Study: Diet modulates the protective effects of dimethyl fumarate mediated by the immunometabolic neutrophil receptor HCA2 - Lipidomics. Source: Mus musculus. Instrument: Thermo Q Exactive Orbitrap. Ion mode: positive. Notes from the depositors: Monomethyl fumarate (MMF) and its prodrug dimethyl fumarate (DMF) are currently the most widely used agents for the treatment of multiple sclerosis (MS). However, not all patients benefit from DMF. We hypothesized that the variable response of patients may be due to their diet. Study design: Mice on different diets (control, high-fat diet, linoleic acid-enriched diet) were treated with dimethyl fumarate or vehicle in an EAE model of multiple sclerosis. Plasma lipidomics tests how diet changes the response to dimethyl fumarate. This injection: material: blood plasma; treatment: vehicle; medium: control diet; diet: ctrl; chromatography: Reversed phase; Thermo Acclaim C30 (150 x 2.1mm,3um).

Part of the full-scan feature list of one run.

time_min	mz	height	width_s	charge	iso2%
22.23	905.8326	1.0e6	11	1	-
22.23	944.8489	5.6e5	14	-	-
22.23	1507.2909	2.8e5	11	-	-
22.27	1014.9442	9.3e6	14	1	-
22.27	936.8978	6.3e6	11	1	23
22.27	993.8840	3.2e6	17	1	-
22.27	1019.8996	2.6e6	14	1	-
22.27	1066.9761	2.4e6	11	1	-
22.27	822.8289	1.8e6	11	1	19
22.27	1354.2376	1.7e6	14	1	54
22.27	941.8540	1.6e6	11	1	-
22.27	1350.2840	1.6e6	20	1	20
22.27	827.7843	1.2e6	11	1	28
22.27	633.6175	9.2e5	25	-	-
22.27	1071.9317	6.3e5	11	-	-
22.27	2006.8478	6.2e5	11	1	-
22.27	577.5945	4.1e5	11	-	-
22.27	999.8738	4.1e5	11	-	-
22.27	964.8758	3.5e5	11	-	-
22.32	1980.8355	7.9e6	11	1	105
22.32	1975.8846	6.3e6	11	1	-
22.32	670.6510	3.8e6	11	-	-
22.32	1306.2426	3.5e6	11	-	-
22.32	675.6062	2.8e6	11	1	-
22.32	906.8870	2.2e6	11	1	-
22.32	932.9029	1.8e6	16	1	-
22.32	607.6034	1.8e6	11	-	-
22.32	911.8425	1.5e6	11	1	-
22.32	880.8720	1.4e6	14	1	-
22.32	937.8577	9.1e5	14	1	-
22.32	958.9191	8.8e5	14	1	-
22.32	996.9355	6.0e5	17	1	-
22.32	1021.9717	5.4e5	17	-	-
22.32	1348.1913	4.3e5	14	1	73
22.32	1949.8632	4.1e5	14	-	-
22.32	940.9093	2.9e5	11	-	-
22.32	1001.8878	2.5e5	11	-	-
22.32	823.5152	2.2e5	76	-	-
22.36	1263.1909	5.7e6	8	1	49
22.36	862.8611	5.1e6	14	1	18
22.36	976.9285	4.5e6	11	1	22
22.36	888.8769	3.8e6	14	1	24
22.36	1002.9444	3.7e6	17	1	-
22.36	1028.9605	2.9e6	14	1	-
22.36	867.8167	2.6e6	14	1	17
22.36	893.8325	1.9e6	14	1	-
22.36	914.8932	1.7e6	11	1	-
22.36	673.6511	1.3e6	14	1	-
22.36	981.8846	1.1e6	14	1	25
22.36	1054.9770	1.1e6	14	1	-
22.36	1092.9917	1.1e6	11	1	-
22.36	885.8270	1.1e6	14	-	-
22.36	1007.9002	9.7e5	17	1	-
22.36	920.8498	8.1e5	14	-	-
22.36	1033.9157	7.3e5	14	1	-
22.36	919.8491	6.2e5	14	-	-
22.36	635.6353	6.1e5	14	1	-
22.36	1268.1459	6.0e5	11	1	-
22.36	998.9497	5.0e5	18	-	-
22.36	1994.8493	4.3e5	16	-	-
22.36	1059.9315	3.1e5	11	1	-
22.36	946.8667	3.1e5	8	-	-
22.36	1097.9460	2.6e5	11	-	-
22.36	617.6243	2.3e5	8	-	-
22.41	946.9195	5.8e6	13	1	22
22.41	647.6356	4.8e6	13	1	-
22.41	951.8749	3.5e6	16	1	25
22.41	972.9347	2.6e6	16	1	-
22.41	950.9132	2.3e6	14	1	-
22.41	836.8458	2.3e6	11	1	20
22.41	1080.9941	1.5e6	8	1	-
22.41	841.8008	1.5e6	13	1	15
22.41	1343.2421	1.3e6	14	1	-
22.41	1338.2863	8.8e5	11	1	-
22.41	955.8641	6.3e5	26	1	-
22.41	929.8901	5.4e5	19	-	-
22.41	1085.9483	5.1e5	11	1	-
22.41	1996.8622	4.6e5	11	-	-
22.41	591.6092	3.3e5	11	-	-
22.41	623.5787	2.7e5	17	-	-
22.45	920.9039	7.2e6	11	1	21
22.45	925.8591	7.0e6	11	1	21
22.45	977.8898	1.5e6	16	1	-
22.45	675.6661	7.1e5	11	-	-
22.45	1119.0093	4.9e5	15	-	-
22.50	899.8439	3.5e6	12	1	20
22.50	1042.9784	3.4e6	12	1	-
22.50	1016.9620	3.1e6	17	1	-
22.50	894.8889	2.9e6	10	1	20
22.50	1068.9943	2.2e6	14	1	-
22.50	649.6515	1.3e6	17	1	10
22.50	876.8775	1.1e6	12	1	18
22.50	902.8933	8.7e5	15	1	-
22.50	1073.9495	8.5e5	14	1	-
22.50	881.8337	8.1e5	12	1	18
22.50	907.8489	5.5e5	22	1	-
22.50	1107.0095	3.2e5	9	1	-
22.50	928.9107	2.5e5	12	-	-
22.54	1095.0105	4.1e6	11	1	-
22.54	990.9467	3.7e6	12	1	26
